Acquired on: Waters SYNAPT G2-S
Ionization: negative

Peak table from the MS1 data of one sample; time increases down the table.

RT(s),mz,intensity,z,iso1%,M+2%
148,495.972,1.7e3,-,-,-
148,177.055,1.4e3,-,-,-
148,401.144,1.3e3,-,-,-
148,462.965,1.2e3,-,-,-
148,243.032,1.2e3,-,-,-
148,513.009,1.1e3,-,-,-
148,271.165,1.0e3,-,-,-
148,214.107,9.6e2,-,-,-
148,206.082,9.1e2,-,-,-
148,425.164,5.2e2,-,-,-
148,282.967,5.0e2,-,-,-
148,628.129,3.9e2,-,-,-
149,513.102,2.3e3,1,27,-
149,242.103,1.4e3,-,-,-
149,614.186,1.3e3,-,-,-
149,389.143,7.5e2,-,-,-
149,211.097,5.1e2,-,-,-
149,408.089,3.8e2,-,-,-
150,290.105,5.2e3,1,15,-
150,193.035,4.5e3,-,-,-
150,456.154,4.3e3,-,-,-
150,405.210,3.6e3,-,-,-
150,170.082,3.0e3,-,-,-
150,336.070,2.9e3,-,-,-
150,240.123,2.3e3,-,-,-
150,157.087,2.1e3,-,-,-
150,308.116,2.1e3,1,17,-
150,121.066,1.7e3,-,-,-
150,228.123,1.1e3,-,-,-
150,512.082,9.4e2,-,-,-
151,677.111,4.7e3,1,34,-
151,113.024,4.4e3,-,-,-
151,222.077,3.8e3,-,-,-
151,260.059,1.5e3,-,-,-
151,654.175,1.5e3,-,-,-
151,371.095,1.1e3,-,-,-
151,354.158,1.1e3,-,-,-
151,551.043,8.1e2,-,-,-
151,535.103,7.8e2,-,-,-
151,244.118,7.6e2,-,-,-
151,144.045,6.6e2,-,-,-
152,121.029,5.3e3,-,-,-
152,239.092,3.3e3,-,-,-
152,666.083,2.7e3,-,-,-
152,529.060,2.6e3,-,-,-
152,371.132,2.2e3,-,-,-
152,268.064,2.1e3,-,-,-
152,318.100,1.7e3,-,-,-
152,223.061,9.3e2,-,-,-
152,537.157,7.8e2,-,-,-
152,247.994,3.6e2,-,-,-
153,201.113,3.6e3,-,-,-
153,213.077,2.0e3,-,-,-
153,848.289,1.7e3,-,-,-
153,164.071,1.2e3,-,-,-
153,351.067,1.1e3,-,-,-
153,836.294,1.0e3,-,-,-
153,127.076,9.6e2,-,-,-
153,404.170,7.4e2,-,-,-
153,301.128,5.5e2,-,-,-
153,528.048,3.8e2,-,-,-
154,669.197,2.2e3,-,-,-
154,208.061,1.6e3,-,-,-
154,449.107,1.3e3,-,-,-
154,377.179,1.1e3,-,-,-
154,433.205,9.0e2,-,-,-
154,493.169,8.0e2,-,-,-
154,145.014,6.0e2,-,-,-
154,289.164,4.4e2,-,-,-
154,636.167,4.3e2,-,-,-
154,459.184,3.6e2,-,-,-
156,294.097,3.7e3,-,-,-
156,332.115,3.4e3,-,-,-
156,292.121,2.5e3,-,-,-
156,399.129,2.1e3,1,20,-
156,373.111,9.3e2,-,-,-
156,271.155,8.5e2,-,-,-
156,331.950,7.0e2,-,-,-
156,803.285,6.7e2,-,-,-
156,331.101,5.2e2,-,-,-
156,691.114,4.2e2,-,-,-
156,418.176,3.6e2,-,-,-
157,335.124,4.3e3,-,-,-
157,285.170,3.0e3,-,-,-
157,419.190,2.5e3,-,-,-
157,289.081,2.2e3,-,-,-
157,343.138,1.4e3,-,-,-
157,301.085,1.0e3,-,-,-
157,233.971,6.2e2,-,-,-
157,377.144,4.9e2,-,-,-
157,154.014,4.0e2,-,-,-
157,367.102,3.3e2,-,-,-
158,337.148,2.1e3,-,-,-
158,349.148,2.0e3,-,-,-
158,263.113,1.8e3,-,-,-
158,417.082,1.4e3,-,-,-
158,331.137,1.3e3,-,-,-
158,395.094,9.8e2,-,-,-
158,404.187,9.4e2,-,-,-
158,243.032,7.2e2,-,-,-
158,267.098,5.0e2,-,-,-
158,404.137,3.8e2,-,-,-
159,253.050,4.8e3,-,-,-
159,201.113,4.2e3,-,-,-
159,461.105,3.6e3,1,27,-
159,107.050,2.9e3,-,-,-
159,264.089,2.6e3,-,-,-
159,151.040,2.3e3,-,-,-
159,498.197,2.1e3,-,-,-
159,271.153,7.7e2,-,-,-
159,467.034,7.5e2,-,-,-
159,301.037,7.1e2,-,-,-
159,565.114,6.8e2,-,-,-
159,204.031,4.1e2,-,-,-
159,415.195,3.9e2,-,-,-
159,428.069,3.7e2,-,-,-
159,122.037,3.3e2,-,-,-
159,387.165,3.2e2,-,-,-
160,590.278,3.0e3,-,-,-
160,309.100,2.2e3,-,-,-
160,431.189,2.1e3,-,-,-
160,453.104,1.1e3,-,-,-
160,361.110,8.4e2,-,-,-
160,479.154,8.3e2,-,-,-
160,358.125,7.3e2,-,-,-
160,447.090,5.9e2,-,-,-
160,383.132,5.5e2,-,-,-
160,423.088,4.9e2,-,-,-
160,341.087,4.8e2,-,-,-
160,153.092,3.9e2,-,-,-
160,497.130,3.7e2,-,-,-
160,447.182,3.1e2,-,-,-
161,397.148,4.8e3,1,21,-
161,115.076,3.9e3,-,-,-
161,292.122,2.7e3,1,17,-
161,187.098,2.6e3,-,-,-
161,419.132,2.2e3,-,-,-
161,355.102,1.9e3,-,-,-
161,525.157,1.6e3,-,-,-
161,290.106,1.4e3,-,-,-
161,309.143,1.2e3,-,-,-
161,240.124,1.2e3,-,-,-
161,245.139,1.1e3,-,-,-
161,277.118,1.1e3,-,-,-
161,283.118,1.0e3,-,-,-
161,273.170,8.4e2,-,-,-
161,181.087,7.9e2,-,-,-
161,197.082,6.7e2,-,-,-
161,230.012,5.8e2,-,-,-
161,143.071,5.3e2,-,-,-
161,324.056,4.4e2,-,-,-
161,461.236,4.1e2,-,-,-
161,607.126,3.8e2,-,-,-
162,241.108,5.5e3,-,-,-
162,333.154,4.9e3,-,-,-
162,171.103,4.7e3,-,-,-
162,127.076,3.1e3,-,-,-
162,609.176,2.1e3,-,-,-
162,367.048,5.0e2,-,-,-
162,331.175,4.1e2,-,-,-
163,404.191,3.0e3,-,-,-
163,365.083,2.6e3,1,20,-
163,379.196,2.2e3,-,-,-
163,477.174,1.9e3,-,-,-
163,204.067,1.5e3,-,-,-
163,231.123,1.2e3,-,-,-
163,358.095,1.1e3,-,-,-
163,591.281,9.8e2,-,-,-
163,289.074,7.3e2,-,-,-
163,329.122,6.3e2,-,-,-
163,281.102,4.2e2,-,-,-
163,213.113,4.0e2,-,-,-
163,350.152,3.7e2,-,-,-
164,334.132,5.7e3,1,15,-
164,418.205,5.3e3,-,-,-
164,206.082,5.1e3,-,-,-
164,320.116,3.7e3,-,-,-
164,164.072,1.5e3,-,-,-
164,403.102,1.1e3,-,-,-
164,250.069,7.1e2,-,-,-
164,407.189,6.0e2,-,-,-
164,465.136,6.0e2,-,-,-
164,356.097,4.4e2,-,-,-
164,381.114,4.2e2,-,-,-
165,488.154,5.4e3,-,-,-
165,253.035,3.2e3,-,-,-
165,162.023,2.2e3,-,-,-
165,385.110,1.9e3,-,-,-
165,373.149,1.7e3,-,-,-
165,388.156,1.6e3,-,-,-
165,130.999,1.4e3,-,-,-
165,103.004,1.3e3,-,-,-
165,357.118,6.5e2,-,-,-
165,178.984,6.3e2,-,-,-
165,497.072,5.1e2,-,-,-
165,315.143,3.8e2,-,-,-
167,307.139,5.2e3,-,-,-
167,256.118,3.5e3,1,12,-
167,341.122,2.6e3,-,-,-
167,429.209,1.5e3,-,-,-
